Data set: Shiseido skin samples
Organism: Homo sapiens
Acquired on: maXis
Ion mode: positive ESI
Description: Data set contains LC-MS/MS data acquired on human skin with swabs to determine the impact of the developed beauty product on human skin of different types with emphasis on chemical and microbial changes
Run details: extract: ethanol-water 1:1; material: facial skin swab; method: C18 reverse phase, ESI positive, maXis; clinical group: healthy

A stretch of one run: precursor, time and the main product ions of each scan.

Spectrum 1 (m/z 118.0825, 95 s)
91.0551 26
102.0545 25
118.0860 100

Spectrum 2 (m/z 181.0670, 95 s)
95.9738 26
97.0841 5
105.0329 18
113.9494 23
131.9730 17
157.9708 17
159.9695 15
162.0036 14
177.9765 19
181.0696 100

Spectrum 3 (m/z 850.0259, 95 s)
221.9623 28
233.0816 8
451.9514 31
460.9985 16
477.3350 28
573.6948 14
586.9556 12
643.7770 10
656.9872 16
665.0770 14
676.0129 10
704.7875 8
706.8405 33
711.1859 25
734.2513 7
735.8424 10
736.6619 9
755.6691 21
808.0063 100
808.9332 13
808.9902 23
847.9467 51

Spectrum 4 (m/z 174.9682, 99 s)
149.9372 27
156.9775 100
158.0047 57
159.9800 28

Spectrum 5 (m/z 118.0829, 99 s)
118.0619 10
118.0830 100

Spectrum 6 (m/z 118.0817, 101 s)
118.0358 18
118.0849 100

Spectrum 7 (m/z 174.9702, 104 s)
130.0350 48
134.9876 30
138.9510 82
143.1457 20
156.9557 100

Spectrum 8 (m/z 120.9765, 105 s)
81.5195 17
84.9600 100
91.2026 4

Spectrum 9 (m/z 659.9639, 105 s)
304.8685 100
396.1497 78
436.7988 72
446.8420 70
497.9482 49
515.4194 73
532.7697 23
532.8793 63
551.1787 52
624.9937 85

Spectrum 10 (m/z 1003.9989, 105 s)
86.9091 12
377.8817 9
397.8976 5
612.7049 10
632.6979 18
657.9767 18
777.7153 7
860.1306 8
923.6463 11
943.9935 100
944.1220 6
944.9417 13
945.0192 28
945.2582 10
946.0453 11
949.1904 4
951.8722 6

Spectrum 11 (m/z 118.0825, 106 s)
84.9628 12
118.0847 100

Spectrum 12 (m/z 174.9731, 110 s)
124.9900 12
130.0624 24
156.0113 22
156.9576 18
158.0009 100
158.0950 6
174.9767 50
